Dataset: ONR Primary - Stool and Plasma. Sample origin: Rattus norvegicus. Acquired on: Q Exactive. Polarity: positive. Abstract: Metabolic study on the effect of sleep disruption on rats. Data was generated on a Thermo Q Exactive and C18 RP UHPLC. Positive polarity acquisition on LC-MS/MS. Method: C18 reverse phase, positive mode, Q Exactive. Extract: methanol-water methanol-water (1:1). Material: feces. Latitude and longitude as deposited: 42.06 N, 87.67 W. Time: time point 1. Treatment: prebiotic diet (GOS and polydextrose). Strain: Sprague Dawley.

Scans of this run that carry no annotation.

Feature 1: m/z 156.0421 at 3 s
72.938: 61% | 74.097: 16% | 90.948: 23% | 108.958: 6% | 113.964: 81% | 114.965: 7% | 115.964: 9% | 130.063: 12% | 131.974: 52% | 132.977: 3% | 156.042: 100%

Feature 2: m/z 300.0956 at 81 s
53.999: 5% | 70.066: 17% | 72.081: 10% | 84.081: 12% | 86.097: 8% | 116.071: 6% | 243.268: 5% | 282.915: 5% | 300.095: 100%

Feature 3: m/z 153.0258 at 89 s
56.966: 53% | 70.942: 53% | 86.027: 26% | 88.953: 36% | 107.049: 85% | 110.060: 57% | 111.969: 100% | 122.023: 37% | 125.060: 30% | 128.022: 44% | 129.979: 44% | 131.040: 28% | 142.020: 74% | 151.025: 32% | 153.025: 30%

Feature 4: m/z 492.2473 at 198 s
70.066: 10% | 72.081: 5% | 84.081: 8% | 86.097: 11% | 89.987: 4% | 116.071: 7% | 120.081: 5% | 243.293: 4% | 243.823: 4% | 259.262: 4% | 333.979: 5% | 405.189: 4% | 428.153: 4% | 492.247: 100%

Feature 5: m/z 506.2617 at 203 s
70.066: 16% | 84.081: 12% | 86.097: 18% | 116.071: 7% | 120.081: 14% | 177.806: 5% | 178.224: 5% | 182.081: 16% | 197.029: 5% | 506.260: 100%

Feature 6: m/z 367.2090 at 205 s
70.066: 10% | 72.082: 5% | 84.081: 11% | 86.097: 10% | 110.072: 6% | 367.209: 100%

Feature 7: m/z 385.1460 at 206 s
70.066: 10% | 72.081: 8% | 84.081: 16% | 85.904: 5% | 86.097: 17% | 87.045: 7% | 89.058: 8% | 179.117: 10% | 237.158: 6% | 338.206: 9% | 385.146: 100%

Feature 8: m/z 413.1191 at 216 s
70.066: 43% | 72.081: 37% | 84.081: 35% | 86.097: 52% | 167.071: 32% | 177.055: 96% | 189.056: 44% | 209.080: 42% | 237.159: 35% | 238.049: 27% | 413.120: 100%

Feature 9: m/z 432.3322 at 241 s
70.066: 7% | 86.097: 5% | 118.086: 100% | 432.330: 14%

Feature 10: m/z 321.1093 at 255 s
72.913: 5% | 80.894: 5% | 81.071: 6% | 84.082: 5% | 309.201: 5% | 321.109: 100%

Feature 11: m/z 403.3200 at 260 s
70.066: 37% | 72.081: 100% | 73.085: 33% | 81.071: 46% | 84.081: 35% | 86.097: 38% | 93.023: 27% | 95.086: 36% | 109.869: 31% | 116.071: 44% | 126.147: 29% | 132.116: 33% | 149.892: 32% | 213.272: 30% | 224.070: 38% | 228.049: 55% | 290.105: 34% | 349.291: 38% | 366.317: 45% | 367.303: 56% | 378.152: 34% | 384.331: 68%

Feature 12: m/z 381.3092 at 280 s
70.066: 10% | 72.081: 21% | 81.070: 12% | 87.969: 6% | 90.896: 6% | 93.070: 7% | 95.086: 10% | 105.070: 6% | 107.085: 7% | 128.145: 6% | 133.102: 10% | 139.925: 6% | 145.101: 14% | 159.117: 11% | 171.116: 7% | 210.090: 8% | 224.105: 21% | 229.196: 8% | 257.191: 10% | 268.095: 21% | 270.043: 7% | 328.262: 9% | 346.272: 9% | 363.301: 9% | 364.285: 20% | 371.677: 7% | 381.307: 100%

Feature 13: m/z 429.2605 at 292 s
65.979: 5% | 75.027: 19% | 91.055: 7% | 93.070: 9% | 95.086: 11% | 105.071: 7% | 107.086: 7% | 109.101: 9% | 121.101: 8% | 124.112: 10% | 125.097: 6% | 133.101: 6% | 135.117: 8% | 144.102: 17% | 145.102: 7% | 147.116: 8% | 157.102: 9% | 159.117: 8% | 161.132: 11% | 173.133: 8% | 211.149: 7% | 213.164: 11% | 235.952: 6% | 271.179: 16% | 281.225: 6% | 369.239: 6% | 429.259: 100%

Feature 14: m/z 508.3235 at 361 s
84.081: 13% | 222.848: 6% | 282.983: 7% | 346.268: 7% | 508.324: 100%

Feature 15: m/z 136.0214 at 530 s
67.055: 4% | 79.055: 4% | 91.054: 4% | 93.070: 6% | 94.901: 6% | 107.086: 5% | 109.076: 11% | 111.878: 3% | 116.076: 4% | 118.066: 3% | 119.061: 5% | 136.022: 100%

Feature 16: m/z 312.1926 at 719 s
84.960: 42% | 148.088: 7% | 174.900: 17% | 189.113: 6% | 192.910: 46% | 210.921: 39% | 220.905: 28% | 230.140: 37% | 230.890: 9% | 238.916: 37% | 247.904: 7% | 248.900: 97% | 254.139: 6% | 256.928: 5% | 265.914: 12% | 266.910: 100% | 271.916: 9% | 284.921: 5% | 289.927: 7%
